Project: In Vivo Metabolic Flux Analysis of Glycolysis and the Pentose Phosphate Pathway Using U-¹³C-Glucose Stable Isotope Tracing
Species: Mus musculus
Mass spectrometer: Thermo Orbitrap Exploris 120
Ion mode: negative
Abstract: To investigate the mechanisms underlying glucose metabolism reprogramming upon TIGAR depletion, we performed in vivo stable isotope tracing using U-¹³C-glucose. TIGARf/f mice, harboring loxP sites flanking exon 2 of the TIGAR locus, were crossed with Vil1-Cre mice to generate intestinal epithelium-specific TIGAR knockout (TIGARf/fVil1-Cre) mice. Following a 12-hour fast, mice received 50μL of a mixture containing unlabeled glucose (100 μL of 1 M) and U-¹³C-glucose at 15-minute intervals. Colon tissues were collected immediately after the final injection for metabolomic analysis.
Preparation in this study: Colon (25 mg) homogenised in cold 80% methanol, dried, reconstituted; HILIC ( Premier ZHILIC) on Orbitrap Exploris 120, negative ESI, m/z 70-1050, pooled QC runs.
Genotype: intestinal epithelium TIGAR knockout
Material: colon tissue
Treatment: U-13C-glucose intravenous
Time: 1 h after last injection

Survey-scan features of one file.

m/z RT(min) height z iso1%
101.0244 3.73 3.5e5 - -
139.0513 3.73 3.0e5 - -
163.0248 3.73 2.2e5 - -
103.0037 3.74 4.5e5 - -
179.0561 3.74 9.7e5 1 7
173.0931 3.75 4.0e5 - -
141.0170 3.75 1.6e6 - -
300.0395 3.76 1.0e6 1 8
130.0510 3.77 1.3e6 1 6
112.0517 3.77 3.8e5 - -
165.0054 3.78 2.5e5 - -
173.0931 3.78 1.4e6 1 8
166.0133 3.78 4.0e5 - -
99.0088 3.78 3.2e5 - -
145.0143 3.79 1.3e6 - -
116.9286 3.79 7.8e5 - -
88.0404 3.79 5.2e5 - -
194.9058 3.79 4.8e5 - -
226.9964 3.79 4.7e5 1 10
124.0149 3.79 4.6e5 - -
224.9589 3.79 4.2e5 - -
221.9844 3.79 3.4e5 - -
125.0107 3.79 3.0e5 - -
206.0104 3.79 2.6e5 - -
208.9851 3.79 6.7e5 - -
79.9573 3.80 1.3e6 - -
134.8945 3.80 5.1e5 - -
135.0302 3.80 8.0e5 - -
574.9633 3.80 6.9e5 1 15
596.9450 3.80 4.9e5 - -
612.9190 3.80 4.6e5 - -
558.9891 3.80 3.8e5 - -
449.9485 3.80 3.7e5 - -
433.9745 3.80 3.3e5 - -
335.0494 3.81 1.6e6 1 14
824.9926 3.81 3.2e5 - -
809.0189 3.81 2.4e5 - -
699.9779 3.81 2.4e5 1 17
537.0073 3.81 1.1e6 1 13
411.9925 3.81 6.9e5 - -
168.0181 3.81 6.3e5 - -
787.0366 3.81 6.1e5 1 21
912.0511 3.81 4.5e5 - -
662.0220 3.81 3.5e5 - -
134.8947 3.82 1.5e6 - -
248.9357 3.82 1.5e6 - -
191.0197 3.82 1.0e6 - -
136.8917 3.82 4.8e5 - -
158.9391 3.82 3.8e5 - -
75.0088 3.82 3.4e5 - -
267.9462 3.82 3.1e5 - -
96.0203 3.82 2.6e5 - -
244.9395 3.82 5.6e5 - -
226.9290 3.82 5.4e5 - -
268.0939 3.82 2.5e5 - -
92.0344 3.82 4.7e5 - -
999.1095 3.82 3.2e5 - -
749.0805 3.83 2.0e6 1 20
89.0244 3.83 1.6e6 - -
880.1498 3.83 8.0e5 - -
1005.1646 3.83 3.0e5 1 37
146.0176 3.83 2.6e5 - -
874.0952 3.83 1.1e6 1 32
205.9221 3.83 5.4e5 - -
150.0230 3.83 2.3e5 - -
624.0660 3.84 1.5e6 1 11
755.1354 3.84 1.4e6 1 19
80.9652 3.84 3.9e5 - -
882.1469 3.84 3.1e5 - -
125.0045 3.84 1.4e6 1 14
881.1520 3.84 2.2e5 - -
229.9874 3.85 6.4e5 - -
106.9808 3.85 5.9e5 - -
111.0088 3.85 4.6e5 - -
223.9326 3.85 3.5e5 - -
511.1607 3.85 3.4e5 - -
168.9894 3.85 2.6e5 - -
94.9808 3.85 2.5e5 - -
630.1207 3.85 2.0e6 1 20
380.0915 3.85 1.0e6 - -
636.1755 3.85 6.7e5 1 36
761.1902 3.85 4.9e5 1 19
892.2596 3.85 3.3e5 1 44
757.1315 3.85 2.9e5 - -
191.0197 3.86 1.3e6 1 21
886.2049 3.86 5.9e5 1 32
81.9531 3.86 4.6e5 - -
135.0299 3.86 1.3e6 - -
115.0037 3.86 8.2e5 - -
71.0139 3.86 8.1e5 - -
209.0303 3.86 6.5e5 - -
133.0142 3.86 6.3e5 - -
147.0299 3.86 3.9e5 - -
75.0088 3.86 3.6e5 - -
136.0333 3.86 3.1e5 - -
101.0244 3.86 2.9e5 - -
139.0433 3.86 2.9e5 - -
185.0125 3.86 2.3e5 - -
119.9761 3.87 1.1e6 - -
521.0332 3.87 7.8e5 - -
396.0186 3.87 7.3e5 - -
72.9931 3.87 7.2e5 - -
129.0194 3.87 7.0e5 - -
211.0394 3.87 4.4e5 - -
128.0353 3.87 3.3e5 - -
652.1044 3.87 3.2e5 - -
189.0880 3.87 2.5e5 - -
332.0446 3.87 2.4e5 - -
418.0006 3.87 1.4e6 - -
424.0552 3.87 1.1e6 - -
293.0328 3.87 3.7e5 - -
298.1295 3.87 2.4e5 - -
272.0024 3.87 2.3e5 - -
90.0470 3.88 1.4e6 - -
259.0478 3.88 6.1e5 - -
85.0043 3.88 4.4e5 - -
244.1008 3.88 1.9e6 - -
238.0463 3.88 1.9e6 - -
441.0636 3.88 1.0e6 - -
523.0668 3.88 8.3e5 - -
215.0392 3.88 8.1e5 - -
119.0169 3.88 5.1e5 - -
221.0302 3.88 4.7e5 - -
208.0059 3.88 3.7e5 - -
252.0463 3.89 2.0e6 - -
173.0533 3.89 1.9e6 - -
419.0625 3.89 1.6e6 - -
294.0681 3.89 1.4e6 - -
171.0466 3.89 1.1e6 - -
335.0529 3.89 8.3e5 - -
605.0700 3.89 7.2e5 - -
687.0735 3.89 6.8e5 - -
255.0565 3.89 4.6e5 - -
207.0134 3.89 4.5e5 - -
517.0127 3.89 3.2e5 - -
288.0134 3.89 1.7e6 - -
826.0682 3.89 1.5e6 - -
583.0687 3.89 1.4e6 - -
501.0656 3.89 1.4e6 - -
868.0894 3.89 1.4e6 - -
665.0721 3.89 1.1e6 - -
337.0596 3.89 1.1e6 - -
862.0345 3.89 1.0e6 1 27
908.0704 3.89 7.8e5 - -
944.0377 3.90 7.2e5 - -
97.6722 3.91 7.8e5 - -
650.0127 3.91 6.1e5 - -
1014.5311 3.91 5.9e5 - -
106.7836 3.91 5.2e5 - -
690.9935 3.91 4.5e5 - -
96.7570 3.91 4.8e5 - -
444.9847 3.91 3.4e5 - -
76.2556 3.91 2.8e5 - -
1002.5505 3.91 1.9e6 - -
920.0458 3.91 1.6e6 - -
961.5489 3.91 9.2e5 - -
455.0136 3.91 7.4e5 - -
106.7838 3.91 6.9e5 - -
76.2561 3.91 5.1e5 - -
280.9786 3.91 4.8e5 - -
158.9391 3.91 4.3e5 - -
537.0168 3.92 1.3e6 - -
291.0074 3.92 1.2e6 - -
70.4491 3.92 1.2e6 - -
1043.5514 3.92 1.1e6 2 100
79.5607 3.92 1.0e6 - -
97.6723 3.92 1.0e6 - -
973.5292 3.92 7.5e5 - -
447.0348 3.92 5.2e5 - -
607.0173 3.92 4.8e5 - -
388.0380 3.92 4.1e5 - -
137.7590 3.92 4.0e5 - -
158.2598 3.92 3.6e5 - -
365.0314 3.92 3.6e5 - -
308.0309 3.92 3.2e5 - -
619.0194 3.92 1.1e6 - -
373.0105 3.92 1.0e6 - -
701.0225 3.92 1.0e6 - -
932.0269 3.92 6.9e5 - -
265.0476 3.92 6.4e5 - -
607.0073 3.92 5.3e5 - -
740.0029 3.92 4.3e5 - -
168.9894 3.92 2.9e5 - -
920.5466 3.93 9.8e5 - -
891.0250 3.93 6.5e5 - -
209.0044 3.93 5.4e5 - -
472.0372 3.93 4.4e5 - -
88.6722 3.93 4.2e5 - -
117.2580 3.93 3.7e5 - -
127.0013 3.93 1.1e6 - -
362.9817 3.93 5.8e5 - -
656.9965 3.94 1.5e6 - -
973.0281 3.94 8.8e5 - -
904.0089 3.94 6.8e5 - -
822.0060 3.94 6.1e5 - -
526.9876 3.94 5.5e5 - -
119.0543 3.94 5.4e5 - -
1014.0296 3.94 9.4e5 - -
509.0216 3.94 7.3e5 - -
403.0000 3.94 6.8e5 - -
608.9910 3.94 5.7e5 - -
124.0016 3.94 4.6e5 - -
305.0389 3.94 4.2e5 - -
171.0275 3.94 3.2e5 - -
387.0132 3.95 7.4e5 - -
938.0809 3.95 6.3e5 - -
611.0726 3.95 5.9e5 - -
774.0754 3.95 1.8e6 1 23
282.0571 3.95 1.5e6 - -
657.9998 3.95 3.4e5 - -
850.5248 3.95 2.5e5 - -
895.0183 3.95 6.7e5 - -
116.9725 3.95 4.9e5 - -
196.9943 3.95 3.1e5 - -
320.9970 3.95 2.6e5 - -
865.0290 3.95 2.2e5 - -
985.0082 3.96 2.0e6 - -
574.9935 3.96 9.9e5 - -
427.0187 3.96 4.6e5 - -
283.0285 3.96 4.3e5 - -
783.0258 3.96 2.8e5 - -
856.0782 3.96 7.8e5 - -
410.9873 3.96 5.2e5 - -
693.0758 3.96 4.6e5 - -
85.0043 3.96 3.9e5 - -
554.0068 3.96 3.8e5 - -
74.0247 3.97 1.5e6 - -
345.0154 3.97 6.2e5 - -
378.1041 3.97 5.7e5 - -
977.0204 3.97 4.3e5 - -
862.0037 3.97 3.6e5 - -
1020.0838 3.97 3.6e5 - -
444.9846 3.97 2.9e5 - -
365.0635 3.97 2.7e5 - -
120.0316 3.97 2.6e5 - -
307.9976 3.97 2.5e5 - -
423.1118 3.97 2.5e5 - -
485.0032 3.97 1.0e6 - -
341.1089 3.97 7.0e5 - -
780.0008 3.97 2.9e5 - -
813.0154 3.98 1.0e6 - -
89.0437 3.98 2.2e5 - -
116.0717 3.98 2.2e5 - -
738.9996 3.98 1.8e6 - -
492.9903 3.98 4.3e5 - -
832.9832 3.98 3.0e5 - -
694.0771 3.98 2.1e5 - -
1000.9820 3.99 2.4e5 - -
181.0288 3.99 1.5e6 - -
245.0432 3.99 2.5e5 - -
873.9848 3.99 2.3e5 1 51
791.9821 3.99 2.1e5 - -
89.0244 4.00 1.3e6 - -
201.0255 4.00 6.1e5 - -
836.9764 4.00 3.3e5 - -
918.9795 4.00 3.3e5 - -
225.9944 4.00 2.3e5 - -
143.9914 4.00 6.9e5 - -
170.0435 4.00 3.7e5 - -
390.0006 4.00 2.8e5 - -
926.9666 4.00 2.3e5 - -
1008.9690 4.00 2.2e5 - -
190.0155 4.01 8.9e5 - -
754.9735 4.01 3.3e5 - -
112.0517 4.01 1.3e6 1 9
682.0339 4.01 6.5e5 - -
764.0371 4.01 4.8e5 1 21
672.9704 4.01 3.3e5 - -
577.0650 4.01 2.6e5 - -
518.0278 4.02 8.9e5 1 9
600.0310 4.02 8.3e5 1 16
143.9914 4.02 6.6e5 - -
235.9737 4.02 3.9e5 - -
142.0203 4.02 1.8e6 - -
203.0286 4.02 1.3e6 1 6
354.0216 4.02 1.1e6 1 11
436.0247 4.02 1.0e6 1 10
546.2530 4.02 6.9e5 1 23
85.0043 4.02 6.4e5 - -
272.0186 4.02 6.2e5 - -
221.0307 4.03 1.5e6 1 8
119.0170 4.03 8.7e5 1 4
145.9655 4.03 4.6e5 - -
403.0203 4.03 3.5e5 - -
208.1190 4.03 2.8e5 - -
485.0234 4.03 2.7e5 - -
567.0264 4.03 2.1e5 1 14
129.0194 4.03 4.4e5 - -
705.9952 4.03 2.9e5 - -
787.9984 4.03 2.5e5 1 24
74.0247 4.04 1.1e6 - -
266.0316 4.04 2.1e5 - -
119.9761 4.04 4.8e5 - -
148.9401 4.04 3.1e5 - -
194.9641 4.04 2.9e5 - -
434.0978 4.04 2.8e5 1 14
89.0244 4.05 1.5e6 - -
192.9900 4.05 1.1e6 - -
239.0773 4.05 1.0e6 1 11
85.0043 4.05 7.1e5 - -
348.0970 4.05 5.5e5 1 15
450.1287 4.05 5.0e5 1 15
149.0455 4.05 4.9e5 - -
116.9286 4.05 5.0e5 - -
174.0408 4.05 3.5e5 1 9
196.9943 4.05 3.1e5 - -
101.0244 4.05 2.3e5 - -
282.0291 4.05 2.3e5 - -
146.9660 4.06 1.0e6 - -
241.0929 4.06 3.1e5 1 17
174.0408 4.06 4.3e5 - -
119.9761 4.07 5.5e5 - -
158.9391 4.07 3.1e5 - -
92.0345 4.08 2.7e5 - -
146.9660 4.08 1.2e6 - -
194.9058 4.08 4.1e5 - -
85.0043 4.09 5.2e5 - -
378.1042 4.09 3.3e5 1 16
146.9660 4.10 1.2e6 - -
242.0799 4.10 2.2e5 - -
142.9986 4.11 1.3e6 - -
173.0091 4.11 8.8e5 - -
154.9474 4.11 8.6e5 - -
194.9058 4.11 7.3e5 - -
220.0075 4.11 5.4e5 - -
75.0087 4.11 5.1e5 - -
119.9761 4.11 4.1e5 - -
158.9391 4.11 4.1e5 - -
99.0087 4.11 3.2e5 - -
75.0088 4.12 4.6e5 - -
200.0545 4.12 3.2e5 - -
173.0091 4.12 9.2e5 - -
236.9528 4.12 2.5e5 - -
116.9286 4.13 2.0e6 - -
89.0244 4.13 1.2e6 - -
172.9579 4.13 6.4e5 - -
232.9247 4.13 4.4e5 - -
158.9391 4.13 3.7e5 - -
117.9287 4.13 2.4e5 1 9
116.0466 4.14 2.3e5 1 11
272.8832 4.14 2.3e5 - -
116.9286 4.14 2.0e6 - -
194.9059 4.14 1.1e6 - -
290.9450 4.14 4.3e5 - -
116.0466 4.15 3.6e5 1 7
198.0496 4.15 3.7e5 1 8
88.0404 4.16 5.6e5 - -
173.0091 4.16 8.3e5 - -
175.0248 4.17 1.4e6 - -
191.0197 4.17 3.7e5 - -
259.0129 4.18 1.7e6 1 7
174.0408 4.18 3.1e5 - -
142.0203 4.18 2.6e5 - -
142.9986 4.19 1.4e6 - -
99.0088 4.19 4.8e5 1 6
89.0244 4.19 1.4e6 - -
75.0088 4.19 1.2e6 - -
124.0074 4.19 9.2e5 - -
74.0247 4.19 7.2e5 - -
147.0299 4.19 3.5e5 - -
174.0408 4.19 3.2e5 - -
72.9931 4.20 5.6e5 - -
191.0197 4.20 5.1e5 - -
327.1029 4.20 3.5e5 1 10
209.1547 4.20 3.1e5 - -
168.9894 4.20 2.5e5 - -
112.0517 4.20 1.2e6 - -
324.0929 4.20 4.0e5 - -
234.9758 4.20 2.4e5 - -
156.9909 4.20 2.2e5 - -
115.0037 4.21 1.2e6 - -
88.0404 4.21 5.8e5 - -
181.0482 4.21 2.5e5 1 10
117.0194 4.21 2.3e5 - -
118.0510 4.21 1.6e6 1 5
75.0088 4.21 1.3e6 - -
209.0303 4.21 3.7e5 1 8
173.0091 4.22 1.3e6 - -
217.0030 4.22 5.4e5 1 8
176.0281 4.22 3.8e5 - -
133.0143 4.22 2.3e5 - -
165.0404 4.22 6.2e5 1 9
87.0087 4.22 3.8e5 - -
101.0244 4.22 3.8e5 - -
228.0643 4.23 4.9e5 1 7
99.0088 4.23 5.1e5 - -
226.9964 4.24 6.9e5 - -
71.0139 4.25 9.9e5 - -
85.0295 4.25 3.0e5 - -
116.9286 4.25 1.0e6 - -
275.0409 4.25 2.3e5 - -
112.0517 4.26 1.2e6 - -
195.0510 4.26 7.0e5 1 12
156.0278 4.26 6.0e5 - -
239.0773 4.26 5.1e5 - -
215.0328 4.26 4.8e5 - -
161.0455 4.26 2.9e5 - -
172.9580 4.26 2.6e5 - -
226.9964 4.27 8.5e5 1 9
208.9858 4.27 4.4e5 - -
